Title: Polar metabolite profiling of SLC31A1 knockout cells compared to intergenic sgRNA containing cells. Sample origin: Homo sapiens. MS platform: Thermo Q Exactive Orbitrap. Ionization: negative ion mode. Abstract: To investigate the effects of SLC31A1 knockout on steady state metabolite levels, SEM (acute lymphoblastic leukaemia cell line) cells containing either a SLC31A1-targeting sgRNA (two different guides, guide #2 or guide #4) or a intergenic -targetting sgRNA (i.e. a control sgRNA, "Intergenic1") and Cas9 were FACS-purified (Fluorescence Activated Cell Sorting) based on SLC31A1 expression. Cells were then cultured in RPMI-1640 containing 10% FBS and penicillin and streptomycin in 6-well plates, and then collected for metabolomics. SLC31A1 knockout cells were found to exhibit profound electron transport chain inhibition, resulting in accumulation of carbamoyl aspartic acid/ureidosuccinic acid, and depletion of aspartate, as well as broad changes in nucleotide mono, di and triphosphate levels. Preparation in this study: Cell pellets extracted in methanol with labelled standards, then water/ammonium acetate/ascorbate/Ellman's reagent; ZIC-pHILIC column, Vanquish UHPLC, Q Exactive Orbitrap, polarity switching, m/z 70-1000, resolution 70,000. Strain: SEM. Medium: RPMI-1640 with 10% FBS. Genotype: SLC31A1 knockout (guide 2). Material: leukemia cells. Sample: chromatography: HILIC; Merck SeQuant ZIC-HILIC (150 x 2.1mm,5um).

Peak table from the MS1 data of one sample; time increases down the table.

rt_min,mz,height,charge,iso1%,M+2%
3.43,96.977,2.5e5,-,-,-
3.43,367.972,2.4e5,-,-,-
3.43,303.974,1.8e5,-,-,-
3.44,584.909,1.3e6,1,24,26
3.44,107.991,1.3e6,-,-,-
3.44,348.981,5.3e5,-,-,-
3.44,151.001,3.9e5,-,-,-
3.44,150.998,3.5e5,-,-,-
3.44,166.993,1.4e5,-,-,-
3.46,123.009,1.1e6,-,-,-
3.46,319.970,3.3e5,-,-,-
3.46,96.960,3.2e5,-,-,-
3.46,380.010,1.5e5,-,-,-
3.48,462.899,8.2e5,-,-,-
3.48,370.930,3.1e5,-,-,-
3.50,154.966,2.0e5,-,-,-
3.50,274.984,1.8e5,-,-,-
3.50,190.970,1.5e5,-,-,-
3.50,98.025,1.5e5,-,-,-
3.50,136.040,1.3e5,-,-,-
3.52,552.935,1.2e6,1,21,-
3.52,887.862,6.9e5,1,84,-
3.52,194.004,2.6e5,-,-,-
3.54,149.001,8.1e5,-,-,-
3.54,118.030,4.9e5,-,-,-
3.54,908.841,4.0e5,-,-,-
3.54,366.979,2.5e5,-,-,-
3.54,177.997,2.0e5,-,-,-
3.56,87.045,2.7e5,-,-,-
3.56,504.915,2.1e5,-,-,-
3.58,148.989,7.5e5,-,-,-
3.58,173.018,4.7e5,-,-,-
3.58,124.003,3.4e5,-,-,-
3.58,179.006,2.9e5,-,-,-
3.58,96.977,2.4e5,-,-,-
3.58,106.995,2.3e5,-,-,-
3.58,299.041,1.8e5,-,-,-
3.58,153.975,1.5e5,-,-,-
3.58,136.997,1.4e5,-,-,-
3.60,163.985,4.2e5,-,-,-
3.62,94.996,4.3e5,-,-,-
3.64,155.000,8.4e5,-,-,-
3.64,307.961,2.3e5,-,-,-
3.66,169.008,8.2e5,-,-,-
3.66,162.993,6.8e5,-,-,-
3.66,878.866,4.9e5,-,-,-
3.66,153.988,4.7e5,-,-,-
3.66,180.999,3.5e5,-,-,-
3.66,134.007,3.2e5,-,-,-
3.66,153.959,2.9e5,-,-,-
3.69,96.999,8.2e5,-,-,-
3.69,78.011,3.3e5,-,-,-
3.69,147.017,2.7e5,-,-,-
3.69,127.963,2.0e5,-,-,-
3.69,200.965,1.9e5,-,-,-
3.69,94.989,1.8e5,-,-,-
3.71,877.872,5.0e5,-,-,-
3.71,94.990,3.4e5,-,-,-
3.71,400.949,3.3e5,-,-,-
3.71,95.991,2.8e5,-,-,-
3.73,414.920,5.4e5,-,-,-
3.73,448.920,5.3e5,-,-,-
3.73,109.987,4.7e5,-,-,-
3.73,221.022,4.3e5,-,-,-
3.73,138.990,4.1e5,-,-,-
3.73,105.022,3.5e5,-,-,-
3.73,79.019,2.6e5,-,-,-
3.75,260.923,7.8e5,-,-,-
3.75,426.890,7.0e5,-,-,-
3.75,101.024,4.8e5,-,-,-
3.75,196.007,4.0e5,-,-,-
3.75,258.977,3.5e5,-,-,-
3.75,427.001,2.8e5,-,-,-
3.75,296.957,2.5e5,-,-,-
3.77,427.175,1.0e6,-,-,-
3.77,122.002,1.0e6,-,-,-
3.77,165.997,8.1e5,-,-,-
3.77,179.057,5.5e5,-,-,-
3.77,136.990,4.3e5,-,-,-
3.77,149.043,4.1e5,-,-,-
3.77,275.013,3.6e5,-,-,-
3.77,170.991,3.1e5,-,-,-
3.77,137.982,2.7e5,-,-,-
3.79,426.898,1.5e6,-,-,-
3.79,876.869,1.4e6,-,-,-
3.79,106.736,1.1e6,-,-,-
3.79,156.966,1.1e6,-,-,-
3.79,427.167,1.0e6,-,-,-
3.79,526.862,8.0e5,-,-,-
3.79,199.948,7.7e5,-,-,-
3.79,94.996,6.7e5,-,-,-
3.79,108.995,5.1e5,-,-,-
3.79,190.970,4.3e5,-,-,-
3.79,151.001,3.6e5,-,-,-
3.79,187.965,2.8e5,-,-,-
3.79,185.027,2.7e5,-,-,-
3.79,143.962,2.5e5,-,-,-
3.79,248.973,2.2e5,-,-,-
3.81,295.964,7.1e5,-,-,-
3.81,153.988,6.5e5,-,-,-
3.81,106.995,4.0e5,-,-,-
3.81,81.976,3.1e5,-,-,-
3.83,113.960,1.3e6,-,-,-
3.83,426.702,1.2e6,-,-,-
3.83,216.933,6.1e5,-,-,-
3.83,115.972,3.5e5,-,-,-
3.85,178.986,1.0e6,-,-,-
3.85,133.017,5.8e5,-,-,-
3.85,148.946,3.2e5,-,-,-
3.85,152.939,2.9e5,-,-,-
3.87,229.954,8.8e5,-,-,-
3.87,431.932,8.0e5,-,-,-
3.87,212.965,6.0e5,-,-,-
3.87,172.954,5.3e5,-,-,-
3.87,140.971,4.6e5,-,-,-
3.87,111.990,3.7e5,-,-,-
3.87,139.994,2.9e5,-,-,-
3.89,139.963,9.9e5,-,-,-
3.89,143.958,5.1e5,-,-,-
3.89,458.892,4.8e5,-,-,-
3.91,92.014,1.4e6,-,-,-
3.91,141.955,1.3e6,-,-,-
3.91,152.984,1.1e6,-,-,-
3.91,290.957,8.4e5,-,-,-
3.91,844.898,7.8e5,-,-,-
3.91,171.961,6.0e5,-,-,-
3.92,185.960,1.3e6,-,-,-
3.92,106.996,8.4e5,-,-,-
3.92,139.981,5.7e5,-,-,-
3.92,116.964,5.0e5,-,-,-
3.92,183.953,4.3e5,-,-,-
3.92,199.960,3.8e5,-,-,-
3.92,91.437,3.3e5,-,-,-
3.92,155.989,3.2e5,-,-,-
3.94,117.019,1.1e6,-,-,-
3.94,108.975,9.0e5,-,-,-
3.94,127.976,4.7e5,-,-,-
3.96,291.949,6.9e5,-,-,-
3.96,81.988,3.6e5,-,-,-
3.98,230.962,7.5e5,-,-,-
3.98,83.991,5.6e5,-,-,-
4.00,97.983,6.7e5,-,-,-
4.00,230.995,4.7e5,-,-,-
4.04,825.913,1.4e6,-,-,-
4.04,187.948,6.2e5,-,-,-
4.04,153.039,5.8e5,-,-,-
4.08,143.966,7.7e5,-,-,-
4.08,108.994,6.8e5,-,-,-
4.08,105.021,6.5e5,-,-,-
4.10,494.890,1.5e6,-,-,-
4.10,167.988,8.1e5,-,-,-
4.10,345.000,7.8e5,-,-,-
4.14,302.967,1.1e6,-,-,-
4.14,91.438,6.4e5,-,-,-
4.15,619.960,1.5e6,-,-,-
4.17,213.982,8.6e5,-,-,-
4.19,275.013,1.1e6,-,-,-
4.19,111.986,1.1e6,-,-,-
4.21,92.998,7.6e5,-,-,-
4.23,154.993,1.4e6,-,-,-
4.23,243.990,1.3e6,-,-,-
4.23,205.982,1.0e6,-,-,-
4.25,217.982,1.2e6,-,-,-
4.27,154.981,1.0e6,-,-,-
4.29,84.975,1.4e6,-,-,-
4.29,257.951,1.3e6,-,-,-
4.31,197.977,1.1e6,-,-,-
4.33,141.985,9.9e5,-,-,-
4.35,394.886,1.1e6,-,-,-
4.37,177.002,1.5e6,-,-,-
4.38,167.988,1.1e6,-,-,-
4.40,230.995,1.4e6,-,-,-
4.42,257.941,1.5e6,-,-,-
4.44,98.991,1.4e6,-,-,-
4.46,173.026,1.4e6,-,-,-
4.46,154.981,1.3e6,-,-,-
4.48,205.982,1.3e6,-,-,-
4.52,201.996,1.5e6,-,-,-
4.54,275.013,1.5e6,-,-,-
4.58,213.979,1.3e6,-,-,-
4.63,260.095,1.1e6,-,-,-
4.65,151.994,1.4e6,-,-,-
4.71,258.015,1.4e6,-,-,-
5.02,245.976,1.3e6,-,-,-
5.30,108.004,1.2e6,-,-,-
5.32,273.970,1.3e6,-,-,-
5.42,196.041,1.2e6,-,-,-
5.42,108.003,8.1e5,-,-,-
5.44,246.023,1.3e6,-,-,-
5.44,306.844,8.2e5,-,-,-
5.44,161.036,7.9e5,-,-,-
5.44,157.011,7.1e5,-,-,-
5.48,233.977,1.2e6,-,-,-
5.48,244.007,9.8e5,-,-,-
5.48,156.996,7.1e5,-,-,-
5.50,95.014,4.2e5,-,-,-
5.52,261.010,9.7e5,-,-,-
5.52,273.999,8.4e5,-,-,-
5.53,169.988,6.9e5,-,-,-
5.53,641.946,6.9e5,-,-,-
